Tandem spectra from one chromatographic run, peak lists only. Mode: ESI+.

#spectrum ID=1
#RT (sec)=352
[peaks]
208.0000 -- 54
194.0000 -- 70
156.1000 -- 888
150.1000 -- 999

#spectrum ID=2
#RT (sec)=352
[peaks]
208.0000 -- 13
194.0000 -- 26
156.1000 -- 770
150.1000 -- 999

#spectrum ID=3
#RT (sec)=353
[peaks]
194.0000 -- 57
156.1000 -- 912
150.1000 -- 999

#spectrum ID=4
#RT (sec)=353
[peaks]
208.0000 -- 23
194.0000 -- 89
156.1000 -- 971
150.1000 -- 999

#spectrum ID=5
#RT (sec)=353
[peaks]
194.0000 -- 97
156.1000 -- 876
150.1000 -- 999

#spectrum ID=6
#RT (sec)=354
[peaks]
208.0000 -- 71
194.0000 -- 55
156.1000 -- 999
150.1000 -- 905

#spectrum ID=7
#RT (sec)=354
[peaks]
208.0000 -- 55
194.0000 -- 176
156.1000 -- 999
150.1000 -- 929

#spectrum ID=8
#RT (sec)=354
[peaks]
208.0000 -- 24
194.0000 -- 111
156.1000 -- 984
150.1000 -- 999

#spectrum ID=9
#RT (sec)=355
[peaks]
208.0000 -- 39
194.0000 -- 89
156.1000 -- 999
150.1000 -- 669

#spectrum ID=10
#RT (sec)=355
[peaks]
194.0000 -- 159
156.1000 -- 848
150.1000 -- 999

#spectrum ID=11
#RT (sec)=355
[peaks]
208.0000 -- 34
194.0000 -- 49
156.1000 -- 971
150.1000 -- 999

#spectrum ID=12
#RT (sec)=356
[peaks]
208.0000 -- 49
194.0000 -- 144
156.1000 -- 999
150.1000 -- 970

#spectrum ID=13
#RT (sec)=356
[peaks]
208.0000 -- 25
194.0000 -- 161
156.1000 -- 999
150.1000 -- 981

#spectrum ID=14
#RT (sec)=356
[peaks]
208.0000 -- 22
194.0000 -- 50
156.1000 -- 569
150.1000 -- 999

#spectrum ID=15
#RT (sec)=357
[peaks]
208.0000 -- 26
194.0000 -- 122
156.1000 -- 756
150.1000 -- 999

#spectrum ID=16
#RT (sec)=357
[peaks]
194.0000 -- 42
156.1000 -- 999
150.1000 -- 847

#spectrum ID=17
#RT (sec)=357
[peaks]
208.0000 -- 16
194.0000 -- 120
156.1000 -- 959
150.1000 -- 999

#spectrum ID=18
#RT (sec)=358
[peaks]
208.0000 -- 35
194.0000 -- 167
156.1000 -- 955
150.1000 -- 999

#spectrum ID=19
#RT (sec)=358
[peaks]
208.0000 -- 56
194.0000 -- 95
156.1000 -- 999
150.1000 -- 718

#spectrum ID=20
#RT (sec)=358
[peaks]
208.0000 -- 56
194.0000 -- 46
156.1000 -- 999
150.1000 -- 854

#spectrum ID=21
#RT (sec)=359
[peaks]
208.0000 -- 19
194.0000 -- 89
156.1000 -- 999
150.1000 -- 773

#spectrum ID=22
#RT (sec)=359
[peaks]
208.0000 -- 21
194.0000 -- 96
156.1000 -- 999
150.1000 -- 907

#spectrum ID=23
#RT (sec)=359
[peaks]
208.0000 -- 42
194.0000 -- 88
156.1000 -- 999
150.1000 -- 983

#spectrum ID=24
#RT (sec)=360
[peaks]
208.0000 -- 15
194.0000 -- 77
156.1000 -- 920
150.1000 -- 999

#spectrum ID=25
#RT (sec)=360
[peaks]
194.0000 -- 165
156.1000 -- 999
150.1000 -- 791

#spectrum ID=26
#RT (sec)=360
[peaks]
208.0000 -- 44
194.0000 -- 104
156.1000 -- 493
150.1000 -- 999

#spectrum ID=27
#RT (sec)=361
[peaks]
208.0000 -- 51
194.0000 -- 55
156.1000 -- 999
150.1000 -- 902

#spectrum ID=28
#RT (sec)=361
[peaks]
208.0000 -- 63
194.0000 -- 75
156.1000 -- 999
150.1000 -- 803

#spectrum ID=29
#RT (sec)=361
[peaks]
194.0000 -- 112
156.1000 -- 900
150.1000 -- 999

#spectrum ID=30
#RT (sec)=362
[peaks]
208.0000 -- 111
194.0000 -- 53
156.1000 -- 640
150.1000 -- 999

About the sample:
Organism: Mus musculus
Instrument: Waters Xevo-TQ-S
Run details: dose: 0.0 microgram per kilogram; method: ion-pair reversed phase LC-MS/MS, Xevo TQ-S; material: Liver; treatment: vehicle control; time: 28 days
Project: Prj171 Mm TCDD RDDR-28D Male
